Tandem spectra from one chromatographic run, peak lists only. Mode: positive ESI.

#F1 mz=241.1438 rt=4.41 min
1. 85.0287,17
2. 101.0235,90
3. 107.0857,13
4. 109.0650,11
5. 121.0650,10
6. 121.1014,14
7. 123.1170,34
8. 165.0914,21
9. 223.1334,100
10. 241.1438,42

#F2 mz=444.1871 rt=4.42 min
1. 285.1125,32
2. 303.1234,33
3. 331.1182,40
4. 345.1339,58
5. 349.1292,39
6. 363.1452,66
7. 373.1284,40
8. 391.1381,74
9. 409.1511,100
10. 427.1638,39

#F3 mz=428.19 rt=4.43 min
1. 301.1436,39
2. 329.1386,64
3. 347.1123,60
4. 347.1501,63
5. 357.1346,44
6. 365.1205,52
7. 375.1447,82
8. 393.1168,74
9. 393.1556,100
10. 411.1287,46

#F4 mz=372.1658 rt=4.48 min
1. 81.0702,43
2. 87.0443,24
3. 89.0599,45
4. 99.0806,57
5. 133.0862,38
6. 143.1070,100
7. 187.1332,25
8. 291.1230,25
9. 337.1284,38
10. 355.2334,34

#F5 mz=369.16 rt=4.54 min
1. 99.0806,41
2. 103.0391,65
3. 147.1051,47
4. 245.1174,36
5. 287.1296,40
6. 305.1406,47
7. 333.1364,43
8. 351.1030,42
9. 351.1495,47
10. 369.1559,100

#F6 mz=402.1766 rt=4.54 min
1. 275.1281,43
2. 289.1072,41
3. 303.1225,57
4. 307.1179,38
5. 321.1337,77
6. 331.1175,39
7. 339.1443,50
8. 349.1288,77
9. 367.1390,100
10. 385.1496,49

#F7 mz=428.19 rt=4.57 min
1. 301.1435,39
2. 329.1391,54
3. 347.1126,48
4. 347.1497,72
5. 357.1337,33
6. 365.1612,38
7. 375.1446,86
8. 393.1164,58
9. 393.1558,100
10. 411.1750,38

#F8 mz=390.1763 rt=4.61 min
1. 231.1019,47
2. 249.1120,49
3. 277.1072,61
4. 291.1229,63
5. 295.1178,58
6. 309.1336,72
7. 323.1121,52
8. 327.1440,58
9. 337.1284,100
10. 355.1394,100

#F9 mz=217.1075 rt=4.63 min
1. 83.0494,16
2. 89.0599,11
3. 101.0599,16
4. 111.0442,61
5. 127.0755,5
6. 129.0548,22
7. 155.0705,100
8. 173.0812,88
9. 199.0966,10
10. 217.1075,69

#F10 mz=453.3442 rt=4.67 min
1. 100.1122,26
2. 128.0707,3
3. 182.1542,7
4. 209.1652,26
5. 210.1492,22
6. 226.1918,10
7. 326.2803,5
8. 336.2284,10
9. 435.3336,34
10. 453.3442,100

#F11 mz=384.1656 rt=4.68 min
1. 257.1181,32
2. 285.1117,28
3. 303.1220,57
4. 321.1328,48
5. 331.1168,47
6. 331.1536,37
7. 349.1275,100
8. 349.1650,41
9. 367.1384,80
10. 384.1670,31

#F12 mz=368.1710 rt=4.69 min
1. 83.0494,90
2. 231.1017,66
3. 245.1171,63
4. 259.1333,68
5. 273.1125,66
6. 287.1279,89
7. 291.1237,64
8. 305.1388,72
9. 333.1334,100
10. 351.1461,96

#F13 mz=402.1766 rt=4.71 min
1. 261.1124,37
2. 289.1075,40
3. 303.1231,48
4. 307.1179,42
5. 321.1336,72
6. 339.1442,54
7. 349.1285,74
8. 349.1658,34
9. 367.1390,100
10. 385.1493,35

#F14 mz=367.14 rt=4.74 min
1. 243.1023,34
2. 257.1181,37
3. 285.1126,35
4. 303.1241,45
5. 321.1358,36
6. 331.1183,36
7. 331.1552,37
8. 349.1301,57
9. 349.1676,42
10. 367.1386,100

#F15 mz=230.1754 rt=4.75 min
1. 84.0810,2
2. 112.1122,28
3. 130.1228,33
4. 174.1128,100
5. 230.1749,35

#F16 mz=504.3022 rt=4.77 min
1. 87.0443,5
2. 89.0599,42
3. 99.0807,2
4. 117.0548,100
5. 133.0861,29
6. 161.0813,11
7. 177.1125,9
8. 487.2629,4

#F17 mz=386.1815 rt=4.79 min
1. 89.0599,54
2. 259.1326,32
3. 287.1289,49
4. 291.1241,39
5. 305.1393,73
6. 323.1505,46
7. 333.1349,72
8. 351.1080,34
9. 351.1459,100
10. 369.1564,51

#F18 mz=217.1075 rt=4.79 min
1. 83.0494,15
2. 89.0599,11
3. 101.0599,15
4. 111.0443,59
5. 129.0548,20
6. 155.0705,100
7. 171.1169,7
8. 173.0812,86
9. 199.0964,9
10. 217.1072,65

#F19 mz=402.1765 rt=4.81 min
1. 261.1124,29
2. 275.1277,31
3. 289.1074,33
4. 303.1226,41
5. 307.1180,41
6. 321.1336,64
7. 339.1445,48
8. 349.1286,65
9. 367.1385,100
10. 385.1498,31

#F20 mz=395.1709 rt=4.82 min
1. 271.1317,51
2. 313.1429,65
3. 317.1402,51
4. 331.1180,48
5. 331.1551,81
6. 359.1493,66
7. 363.1530,48
8. 377.1240,46
9. 377.1644,92
10. 395.1728,100

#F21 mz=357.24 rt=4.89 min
1. 89.0599,100
2. 201.0916,68
3. 215.1066,84
4. 219.1021,72
5. 233.1168,80
6. 261.1119,97
7. 275.1280,89
8. 321.1321,91
9. 322.1361,100
10. 340.1449,91

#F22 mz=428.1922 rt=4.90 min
1. 287.1276,42
2. 301.1438,39
3. 315.1227,34
4. 329.1382,59
5. 333.1335,44
6. 347.1494,73
7. 365.1608,39
8. 375.1444,74
9. 393.1548,100
10. 411.1691,54

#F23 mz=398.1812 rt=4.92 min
1. 89.0599,10
2. 99.0443,100
3. 133.0862,7
4. 299.1286,5
5. 317.1394,10
6. 335.1500,7
7. 345.1343,9
8. 363.1454,17
9. 381.1562,11
10. 398.1826,4

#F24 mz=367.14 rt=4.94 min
1. 215.1075,33
2. 229.1226,31
3. 243.1015,33
4. 257.1172,38
5. 303.1238,47
6. 321.1335,39
7. 331.1548,37
8. 349.1295,53
9. 349.1675,35
10. 367.1377,100

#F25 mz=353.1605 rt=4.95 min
1. 187.1121,44
2. 229.1227,52
3. 271.1333,50
4. 275.1288,42
5. 289.1444,61
6. 317.1392,56
7. 321.1435,51
8. 335.1125,40
9. 335.1505,75
10. 353.1606,100

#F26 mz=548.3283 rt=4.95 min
1. 87.0444,7
2. 89.0599,41
3. 117.0548,100
4. 133.0862,29
5. 161.0813,12
6. 177.1128,9
7. 221.1385,2
8. 447.3477,2
9. 531.3015,3

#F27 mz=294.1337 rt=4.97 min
1. 87.0442,100
2. 105.0548,39
3. 155.0705,36
4. 173.0811,35
5. 191.0916,26
6. 258.1127,2
7. 259.1176,6
8. 276.1229,4
9. 276.2321,3
10. 294.1336,5

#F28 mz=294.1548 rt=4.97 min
1. 87.0442,100
2. 105.0548,38
3. 155.0705,35
4. 173.0811,35
5. 191.0916,25
6. 259.1176,5
7. 276.1233,3
8. 276.2321,4
9. 277.1279,2

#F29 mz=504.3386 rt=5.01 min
1. 81.0702,13
2. 87.0443,17
3. 89.0599,100
4. 99.0806,40
5. 133.0861,51
6. 143.1069,8
7. 177.1125,19
8. 187.1331,16
9. 283.1751,13
10. 487.3119,28

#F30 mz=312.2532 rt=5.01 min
1. 138.1280,4
2. 142.1229,3
3. 168.1387,19
4. 186.1492,100
5. 276.2325,51
6. 277.1066,3
7. 294.1349,4
8. 294.2429,46
9. 295.1173,3
10. 312.2524,23

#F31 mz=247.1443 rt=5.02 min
1. 159.1168,5
2. 174.0917,14
3. 174.1279,10
4. 176.1072,4
5. 187.1119,6
6. 188.1072,7
7. 202.1229,100
8. 212.1075,9
9. 230.1179,30
10. 247.1454,67

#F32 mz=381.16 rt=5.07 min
1. 229.1227,44
2. 257.1177,43
3. 271.1331,39
4. 299.1279,46
5. 303.1236,42
6. 317.1390,67
7. 335.1508,41
8. 345.1339,55
9. 363.1458,77
10. 381.1554,100

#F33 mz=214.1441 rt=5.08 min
1. 88.0395,14
2. 99.0806,24
3. 116.0708,83
4. 141.0005,21
5. 154.1229,17
6. 158.0275,11
7. 158.1179,9
8. 182.1172,8
9. 196.1338,7
10. 214.1435,100

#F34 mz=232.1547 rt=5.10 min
1. 84.0445,8
2. 88.0395,22
3. 99.0806,32
4. 102.0551,35
5. 106.0653,14
6. 116.0708,54
7. 134.0814,100
8. 182.1178,7
9. 200.1282,11
10. 214.1439,62

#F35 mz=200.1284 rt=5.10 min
1. 85.0287,3
2. 99.0806,82
3. 102.0551,100
4. 172.1332,3
5. 182.1174,11
6. 200.1281,5

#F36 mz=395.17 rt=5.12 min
1. 229.1226,33
2. 243.1024,34
3. 271.1332,50
4. 285.1487,40
5. 313.1433,47
6. 331.1549,59
7. 349.1665,33
8. 359.1497,48
9. 377.1619,68
10. 395.1709,100

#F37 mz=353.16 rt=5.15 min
1. 157.1014,52
2. 215.1073,45
3. 229.1223,53
4. 247.1331,56
5. 271.1331,60
6. 289.1437,67
7. 307.1542,50
8. 317.1387,75
9. 335.1496,100
10. 353.1609,95

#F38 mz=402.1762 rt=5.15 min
1. 289.1075,15
2. 303.1227,13
3. 307.1179,13
4. 321.1337,19
5. 339.1444,18
6. 340.0375,28
7. 349.1282,17
8. 349.1654,17
9. 367.1391,35
10. 385.0591,100

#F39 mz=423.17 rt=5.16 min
1. 89.0598,52
2. 133.0863,27
3. 299.1278,24
4. 313.1436,27
5. 345.1340,25
6. 359.1498,40
7. 377.1631,23
8. 387.1401,32
9. 405.1513,37
10. 423.1647,100

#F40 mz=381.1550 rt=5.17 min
1. 173.0965,37
2. 257.1168,43
3. 271.1334,42
4. 299.1280,40
5. 317.1389,69
6. 335.1500,31
7. 345.1339,45
8. 363.1450,60
9. 363.1830,31
10. 381.1540,100

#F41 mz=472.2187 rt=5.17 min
1. 313.1439,54
2. 359.1510,59
3. 373.1668,56
4. 391.1317,73
5. 391.1836,73
6. 401.1620,67
7. 419.1751,100
8. 437.1384,60
9. 437.1919,97
10. 447.3473,65

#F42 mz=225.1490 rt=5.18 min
1. 85.0286,100
2. 99.0442,19
3. 107.0856,13
4. 121.1013,11
5. 123.0806,12
6. 123.1169,60
7. 151.0755,11
8. 167.1069,12
9. 207.1382,90
10. 225.1486,26

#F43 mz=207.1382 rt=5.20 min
1. 85.0286,100
2. 105.0700,15
3. 119.0857,21
4. 123.1170,44
5. 133.1013,16
6. 147.0807,19
7. 147.1171,14
8. 161.0963,21
9. 189.1277,38
10. 207.1385,52

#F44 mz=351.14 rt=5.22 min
1. 199.1121,32
2. 245.1168,32
3. 259.1324,37
4. 287.1284,62
5. 305.1388,43
6. 315.1230,32
7. 315.1593,36
8. 333.1344,65
9. 333.1715,33
10. 351.1435,100

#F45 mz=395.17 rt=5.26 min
1. 215.1069,41
2. 243.1382,41
3. 271.1332,55
4. 285.1485,43
5. 313.1437,54
6. 317.1398,45
7. 331.1546,75
8. 359.1498,66
9. 377.1619,77
10. 395.1700,100

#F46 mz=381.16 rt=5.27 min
1. 215.1072,37
2. 257.1173,44
3. 271.1332,44
4. 299.1281,43
5. 303.1231,40
6. 317.1389,59
7. 335.1499,44
8. 345.1341,41
9. 363.1448,69
10. 381.1549,100

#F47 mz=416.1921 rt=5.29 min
1. 303.1228,54
2. 317.1385,61
3. 321.1334,54
4. 335.1493,72
5. 345.1336,40
6. 349.1289,46
7. 353.1604,45
8. 363.1446,85
9. 367.1397,45
10. 381.1549,100

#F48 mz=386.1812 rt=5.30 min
1. 259.1338,28
2. 273.1121,29
3. 287.1275,39
4. 291.1227,38
5. 305.1381,63
6. 323.1489,49
7. 333.1330,66
8. 333.1700,30
9. 351.1438,100
10. 369.1546,53

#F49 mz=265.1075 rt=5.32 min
1. 149.0237,100
2. 161.0602,6
3. 177.0913,4
4. 189.0551,4
5. 205.1226,4
6. 207.0657,29
7. 219.1019,4
8. 219.1374,4
9. 247.1325,5
10. 265.1075,24

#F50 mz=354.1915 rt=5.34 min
1. 255.1379,17
2. 273.1486,25
3. 301.1429,34
4. 319.1175,22
5. 319.1543,47
6. 322.1291,17
7. 336.1463,17
8. 337.1277,23
9. 337.1649,100
10. 354.1949,28

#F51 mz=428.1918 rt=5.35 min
1. 287.1277,41
2. 315.1226,39
3. 329.1384,49
4. 333.1336,34
5. 347.1493,69
6. 365.1603,47
7. 375.1440,61
8. 375.1821,29
9. 393.1536,100
10. 411.1663,48

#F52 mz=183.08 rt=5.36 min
1. 98.9843,100
2. 127.0156,40
3. 155.0469,13

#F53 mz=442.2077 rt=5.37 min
1. 329.1385,44
2. 343.1544,69
3. 361.1274,43
4. 361.1653,67
5. 371.1483,42
6. 379.1329,41
7. 389.1614,100
8. 407.1320,62
9. 407.1773,94
10. 425.1917,42

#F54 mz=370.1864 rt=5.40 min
1. 229.1227,19
2. 243.1377,21
3. 271.1331,24
4. 275.1281,23
5. 289.1434,46
6. 307.1541,28
7. 317.1385,60
8. 335.1119,23
9. 335.1492,100
10. 353.1604,67

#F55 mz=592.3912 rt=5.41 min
1. 81.0701,13
2. 87.0442,17
3. 89.0598,100
4. 99.0805,25
5. 133.0860,81
6. 143.1068,22
7. 177.1123,21
8. 187.1330,11
9. 231.1594,7
10. 575.3643,10

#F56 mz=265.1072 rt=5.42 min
1. 149.0236,100
2. 159.1169,5
3. 161.0601,4
4. 191.1067,4
5. 207.0655,41
6. 219.1022,4
7. 219.1382,4
8. 247.1319,4
9. 247.1815,7
10. 265.1072,19

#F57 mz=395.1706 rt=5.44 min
1. 229.1223,42
2. 271.1332,51
3. 285.1487,39
4. 299.1279,45
5. 313.1432,49
6. 317.1393,53
7. 331.1549,61
8. 359.1494,63
9. 377.1614,79
10. 395.1707,100

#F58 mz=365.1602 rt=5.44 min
1. 157.1014,52
2. 227.1072,50
3. 241.1227,56
4. 255.1383,57
5. 301.1436,87
6. 319.1545,56
7. 329.1387,63
8. 347.1507,87
9. 347.1859,59
10. 365.1585,100

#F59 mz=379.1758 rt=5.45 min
1. 115.0755,49
2. 241.1231,30
3. 255.1383,26
4. 297.1483,31
5. 301.1441,26
6. 315.1595,44
7. 343.1550,36
8. 361.1269,29
9. 361.1668,56
10. 379.1776,100

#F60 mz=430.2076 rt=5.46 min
1. 89.0598,55
2. 303.1228,54
3. 317.1384,57
4. 331.1539,66
5. 349.1282,72
6. 349.1657,62
7. 363.1443,55
8. 377.1601,93
9. 395.1324,78
10. 395.1707,100

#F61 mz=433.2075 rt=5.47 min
1. 95.0491,5
2. 115.0755,100
3. 129.0184,42
4. 139.0028,7
5. 157.0134,22
6. 183.0654,38
7. 201.0760,10
8. 211.0601,20
9. 243.0838,5
10. 415.1801,6

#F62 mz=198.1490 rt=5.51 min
1. 109.1013,5
2. 110.0965,6
3. 136.0217,8
4. 138.0914,3
5. 151.0088,3
6. 152.1435,20
7. 170.1541,3
8. 179.9938,9
9. 180.1384,65
10. 198.1489,100

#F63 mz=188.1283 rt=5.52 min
1. 84.0445,25
2. 88.1123,39
3. 114.0552,25
4. 114.0915,81
5. 128.0709,73
6. 142.0866,26
7. 146.0813,55
8. 156.1019,38
9. 174.1124,51
10. 188.1285,100

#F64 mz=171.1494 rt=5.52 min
1. 83.0856,12
2. 89.0709,76
3. 171.1490,100

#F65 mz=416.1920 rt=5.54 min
1. 87.0442,51
2. 89.0599,58
3. 115.0755,100
4. 131.0706,29
5. 133.0860,71
6. 207.1227,63
7. 321.1331,33
8. 335.1490,34
9. 363.1441,45
10. 381.1549,54

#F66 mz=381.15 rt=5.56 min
1. 257.1174,41
2. 271.1332,41
3. 299.1640,42
4. 303.1233,39
5. 317.1387,51
6. 345.1336,47
7. 345.1701,39
8. 363.1411,57
9. 363.1882,36
10. 381.1528,100

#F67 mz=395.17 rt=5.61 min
1. 173.0966,37
2. 229.1225,39
3. 271.1335,38
4. 285.1485,39
5. 313.1432,42
6. 317.1393,42
7. 331.1548,50
8. 359.1486,45
9. 377.1606,60
10. 395.1694,100

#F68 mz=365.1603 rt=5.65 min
1. 99.0442,47
2. 241.1228,36
3. 255.1377,38
4. 287.1281,36
5. 301.1435,65
6. 319.1544,38
7. 329.1381,52
8. 347.1497,67
9. 347.1859,35
10. 365.1584,100

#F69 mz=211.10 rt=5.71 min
1. 105.0336,67
2. 107.0855,2
3. 149.0598,100

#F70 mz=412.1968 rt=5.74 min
1. 285.1487,26
2. 299.1275,21
3. 303.1589,21
4. 313.1432,27
5. 317.1386,30
6. 331.1542,57
7. 349.1658,39
8. 359.1491,51
9. 377.1599,100
10. 395.1717,60

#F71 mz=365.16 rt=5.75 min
1. 171.1173,33
2. 199.1119,32
3. 241.1220,33
4. 255.1384,36
5. 273.1489,33
6. 301.1439,46
7. 319.1542,35
8. 347.1496,58
9. 347.1875,31
10. 365.1590,100

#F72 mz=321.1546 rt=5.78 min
1. 111.0078,5
2. 129.0184,100
3. 139.0027,26
4. 147.0290,26
5. 157.0134,63
6. 175.0240,5
7. 185.0811,29
8. 203.0913,7
9. 213.0757,5
10. 231.0862,5

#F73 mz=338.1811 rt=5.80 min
1. 91.0754,7
2. 129.0183,100
3. 139.0027,11
4. 147.0289,20
5. 157.0134,30
6. 185.0811,66
7. 203.0915,28
8. 231.0864,9
9. 249.0968,8
10. 303.1451,7

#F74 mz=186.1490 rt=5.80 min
1. 91.0543,23
2. 93.0700,24
3. 95.0856,78
4. 109.1013,81
5. 119.0857,55
6. 134.0966,14
7. 136.1123,9
8. 137.0962,99
9. 154.1228,35
10. 186.1490,100

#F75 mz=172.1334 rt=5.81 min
1. 81.0702,6
2. 83.0858,5
3. 89.0711,4
4. 91.0543,3
5. 95.0857,6
6. 109.1014,100
7. 111.0806,4
8. 119.0857,8
9. 137.0963,6
10. 155.1068,13

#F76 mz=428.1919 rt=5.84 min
1. 89.0599,100
2. 99.0805,69
3. 133.0862,64
4. 333.1331,30
5. 347.1493,46
6. 365.1596,42
7. 375.1433,44
8. 393.1535,67
9. 411.1651,32
10. 411.2542,33

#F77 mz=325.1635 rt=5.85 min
1. 109.0649,10
2. 159.1169,11
3. 187.1115,12
4. 201.1276,10
5. 215.1069,11
6. 247.1326,12
7. 261.1486,13
8. 289.1431,13
9. 307.1539,16
10. 325.1626,100

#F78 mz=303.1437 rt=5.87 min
1. 111.0077,4
2. 129.0183,100
3. 139.0026,26
4. 147.0289,6
5. 157.0133,53
6. 183.0654,18
7. 185.0810,35
8. 213.0759,6
9. 257.1375,8
10. 285.1322,5

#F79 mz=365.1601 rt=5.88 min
1. 185.0963,28
2. 241.1228,31
3. 255.1382,28
4. 283.1329,29
5. 287.1280,36
6. 301.1432,40
7. 319.1544,40
8. 329.1382,38
9. 347.1496,58
10. 365.1598,100

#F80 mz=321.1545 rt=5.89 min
1. 91.0755,10
2. 129.0184,100
3. 139.0027,30
4. 147.0290,15
5. 157.0134,68
6. 164.0707,5
7. 183.0654,18
8. 185.0811,38
9. 213.0759,8
10. 257.1377,10

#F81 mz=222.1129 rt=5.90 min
1. 105.0701,85
2. 122.0966,7
3. 130.0653,4
4. 148.0759,100
5. 190.0863,4
6. 208.0972,10
7. 222.1127,23

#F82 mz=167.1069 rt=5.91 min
1. 79.0545,24
2. 81.0701,37
3. 84.9599,46
4. 107.0857,90
5. 109.0649,100
6. 121.1013,26
7. 125.0962,53
8. 131.0856,27
9. 149.0963,31
10. 167.1069,68

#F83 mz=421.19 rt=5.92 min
1. 109.0650,23
2. 119.0857,23
3. 135.0809,22
4. 199.1122,22
5. 325.1437,22
6. 343.1553,24
7. 357.1710,32
8. 385.1666,30
9. 403.1789,37
10. 421.1856,100

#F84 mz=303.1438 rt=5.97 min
1. 111.0078,4
2. 129.0184,100
3. 139.0028,25
4. 147.0289,5
5. 157.0135,56
6. 183.0655,19
7. 185.0811,39
8. 213.0758,7
9. 257.1376,7
10. 285.1315,4

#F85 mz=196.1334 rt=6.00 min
1. 105.0700,3
2. 107.0855,2
3. 122.0965,3
4. 133.0649,2
5. 150.0915,11
6. 150.1279,3
7. 178.1228,100
8. 196.1334,85

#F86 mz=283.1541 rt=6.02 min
1. 99.0442,40
2. 177.0910,32
3. 183.1019,58
4. 205.0864,33
5. 205.1226,62
6. 219.1380,35
7. 223.1320,53
8. 247.1329,50
9. 265.1438,100
10. 283.1504,32

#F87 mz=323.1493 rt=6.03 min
1. 109.0649,28
2. 127.0755,25
3. 159.1170,25
4. 217.1227,29
5. 245.1166,25
6. 259.1336,31
7. 265.1432,32
8. 277.1441,24
9. 305.1384,39
10. 323.1492,100

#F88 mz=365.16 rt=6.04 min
1. 241.1225,35
2. 255.1380,31
3. 259.1332,28
4. 287.1281,30
5. 301.1436,45
6. 319.1548,29
7. 329.1382,30
8. 347.1495,45
9. 347.1860,29
10. 365.1586,100

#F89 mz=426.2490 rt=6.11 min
1. 79.0546,17
2. 96.0809,100
3. 97.0649,18
4. 99.0442,67
5. 114.0915,17
6. 345.1702,27
7. 373.1638,23
8. 391.1366,17
9. 391.1760,43
10. 408.2397,70

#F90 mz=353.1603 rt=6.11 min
1. 187.1118,45
2. 215.1073,52
3. 229.1228,53
4. 243.1379,45
5. 275.1282,48
6. 289.1436,52
7. 317.1383,46
8. 317.1751,45
9. 335.1495,68
10. 353.1583,100

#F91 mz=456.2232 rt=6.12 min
1. 89.0599,97
2. 103.0391,86
3. 133.0860,61
4. 315.1598,50
5. 343.1547,85
6. 357.1702,62
7. 375.1830,67
8. 403.1766,100
9. 421.1369,81
10. 421.1959,91

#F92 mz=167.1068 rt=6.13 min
1. 79.0545,19
2. 81.0701,9
3. 84.9599,15
4. 85.0286,29
5. 93.0700,8
6. 107.0856,100
7. 109.0649,21
8. 117.0699,25
9. 135.0805,31
10. 167.1068,46

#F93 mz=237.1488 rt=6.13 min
1. 121.0649,6
2. 131.0856,6
3. 135.0804,7
4. 159.1170,25
5. 163.0755,9
6. 177.0912,6
7. 177.1274,11
8. 181.0861,14
9. 219.1381,13
10. 237.1487,100

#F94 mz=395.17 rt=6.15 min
1. 157.1015,23
2. 229.1227,23
3. 285.1486,24
4. 297.1840,33
5. 299.1280,23
6. 317.1386,25
7. 331.1541,33
8. 359.1487,31
9. 377.1559,33
10. 395.1713,100

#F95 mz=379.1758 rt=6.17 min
1. 173.0385,35
2. 241.1227,34
3. 255.1376,35
4. 273.1490,37
5. 297.1483,36
6. 301.1430,37
7. 315.1593,54
8. 343.1539,37
9. 361.1655,67
10. 379.1749,100

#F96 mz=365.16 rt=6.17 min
1. 171.1170,41
2. 241.1222,41
3. 255.1382,42
4. 287.1280,46
5. 301.1435,57
6. 319.1544,40
7. 329.1750,41
8. 347.1488,63
9. 347.1872,55
10. 365.1579,100

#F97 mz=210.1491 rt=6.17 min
1. 122.0601,3
2. 136.0758,12
3. 138.0914,3
4. 149.0837,4
5. 150.0915,51
6. 154.0859,8
7. 164.1421,4
8. 182.1544,7
9. 192.1384,100
10. 210.1490,100

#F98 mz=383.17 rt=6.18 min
1. 119.0858,76
2. 145.1015,74
3. 199.1120,83
4. 203.1066,84
5. 245.1170,73
6. 259.1333,93
7. 287.1284,82
8. 305.1388,82
9. 319.1544,97
10. 365.1588,100

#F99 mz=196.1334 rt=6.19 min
1. 105.0700,3
2. 107.0855,2
3. 122.0966,3
4. 136.0758,2
5. 150.0914,11
6. 150.1279,3
7. 152.1071,2
8. 164.1072,5
9. 178.1229,100
10. 196.1334,82

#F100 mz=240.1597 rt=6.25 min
1. 98.0965,4
2. 124.1123,5
3. 176.1435,4
4. 194.1541,15
5. 196.1698,8
6. 204.1382,3
7. 205.1226,4
8. 212.1649,7
9. 222.1490,19
10. 240.1585,100

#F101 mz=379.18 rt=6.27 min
1. 87.0442,60
2. 241.1229,27
3. 255.1382,36
4. 269.1541,29
5. 297.1485,29
6. 301.1436,32
7. 315.1593,49
8. 343.1545,40
9. 361.1658,48
10. 379.1750,100

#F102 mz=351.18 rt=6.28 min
1. 164.0705,31
2. 171.1168,38
3. 227.1431,31
4. 245.1175,31
5. 259.1333,31
6. 273.1488,32
7. 287.1642,51
8. 315.1591,40
9. 333.1700,54
10. 351.1800,100

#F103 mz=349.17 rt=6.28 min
1. 150.0551,72
2. 171.1168,45
3. 229.1220,48
4. 243.1383,59
5. 257.1530,56
6. 271.1333,57
7. 285.1488,76
8. 303.1591,79
9. 331.1544,100
10. 331.1909,50

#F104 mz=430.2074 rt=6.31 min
1. 257.1172,50
2. 317.1385,65
3. 331.1543,57
4. 335.1492,100
5. 349.1645,65
6. 363.1442,77
7. 367.1779,45
8. 377.1599,66
9. 381.1555,73
10. 395.1709,99

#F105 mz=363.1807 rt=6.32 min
1. 81.0701,31
2. 117.0547,29
3. 257.1544,27
4. 285.1490,27
5. 299.1642,43
6. 317.1752,33
7. 327.1591,36
8. 345.1330,32
9. 345.1700,64
10. 363.1810,100

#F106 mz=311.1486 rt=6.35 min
1. 95.0856,51
2. 107.0856,65
3. 109.1014,54
4. 121.1012,53
5. 187.1118,60
6. 205.1223,53
7. 233.1173,100
8. 252.1958,76
9. 293.1381,69
10. 311.1473,52

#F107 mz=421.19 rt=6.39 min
1. 93.0701,28
2. 99.0441,53
3. 109.0648,24
4. 121.1014,28
5. 145.1015,23
6. 297.1486,25
7. 357.1708,33
8. 385.1612,30
9. 403.1748,33
10. 421.1848,100

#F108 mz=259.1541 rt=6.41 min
1. 83.0857,16
2. 97.1013,67
3. 107.0856,27
4. 125.0962,100
5. 135.0805,21
6. 153.0912,17
7. 171.1017,12
8. 189.1123,43
9. 203.1278,38
10. 259.1537,42

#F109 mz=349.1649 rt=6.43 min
1. 229.1222,21
2. 243.1381,25
3. 257.1531,22
4. 271.1333,21
5. 285.1489,35
6. 303.1591,31
7. 313.1434,25
8. 331.1540,48
9. 331.1909,26
10. 349.1642,100

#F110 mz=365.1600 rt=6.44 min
1. 213.1280,29
2. 259.1325,31
3. 301.1432,40
4. 301.1801,29
5. 319.1543,31
6. 329.1383,30
7. 329.1755,34
8. 347.1484,45
9. 347.1864,47
10. 365.1583,100

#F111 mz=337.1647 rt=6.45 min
1. 145.1015,32
2. 157.1017,34
3. 171.1168,33
4. 213.1275,33
5. 259.1331,39
6. 273.1487,53
7. 291.1589,40
8. 301.1433,43
9. 319.1545,63
10. 337.1672,100

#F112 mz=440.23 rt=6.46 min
1. 341.1755,57
2. 345.1347,48
3. 345.1711,52
4. 359.1486,51
5. 359.1865,71
6. 377.1570,57
7. 387.1838,84
8. 405.1533,87
9. 405.1987,100
10. 423.1565,67

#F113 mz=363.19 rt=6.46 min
1. 107.0858,4
2. 116.0708,100
3. 121.0650,5
4. 220.1336,40
5. 257.1538,4
6. 285.1489,5
7. 299.1646,6
8. 317.1754,5
9. 327.1591,6
10. 345.1711,9

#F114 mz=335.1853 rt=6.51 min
1. 229.1228,34
2. 243.1379,33
3. 271.1333,33
4. 271.1696,41
5. 289.1436,39
6. 289.1799,31
7. 299.1640,43
8. 317.1384,37
9. 317.1752,73
10. 335.1853,100

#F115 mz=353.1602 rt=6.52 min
1. 109.0649,54
2. 133.1013,56
3. 229.1229,61
4. 243.1383,58
5. 257.1176,55
6. 289.1438,70
7. 317.1753,67
8. 335.1487,86
9. 335.1859,72
10. 353.1591,100

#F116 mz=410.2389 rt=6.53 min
1. 91.0754,9
2. 129.0183,100
3. 157.0134,9
4. 183.0655,9
5. 185.0810,78
6. 203.0915,28
7. 257.1382,7
8. 303.1435,20
9. 357.1936,10
10. 375.1992,8

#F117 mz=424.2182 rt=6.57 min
1. 87.0442,18
2. 129.0183,100
3. 157.0134,7
4. 183.0655,9
5. 185.0810,85
6. 203.0915,29
7. 257.1382,7
8. 303.1438,10
9. 371.1780,5
10. 389.1817,7

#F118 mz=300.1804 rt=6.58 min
1. 85.0286,67
2. 139.1119,17
3. 181.0861,21
4. 181.1222,10
5. 223.1332,36
6. 225.1124,24
7. 241.1436,28
8. 247.1331,10
9. 265.1435,44
10. 283.1538,100

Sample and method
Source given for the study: environmental samples
Acquired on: Q Exactive
Sample: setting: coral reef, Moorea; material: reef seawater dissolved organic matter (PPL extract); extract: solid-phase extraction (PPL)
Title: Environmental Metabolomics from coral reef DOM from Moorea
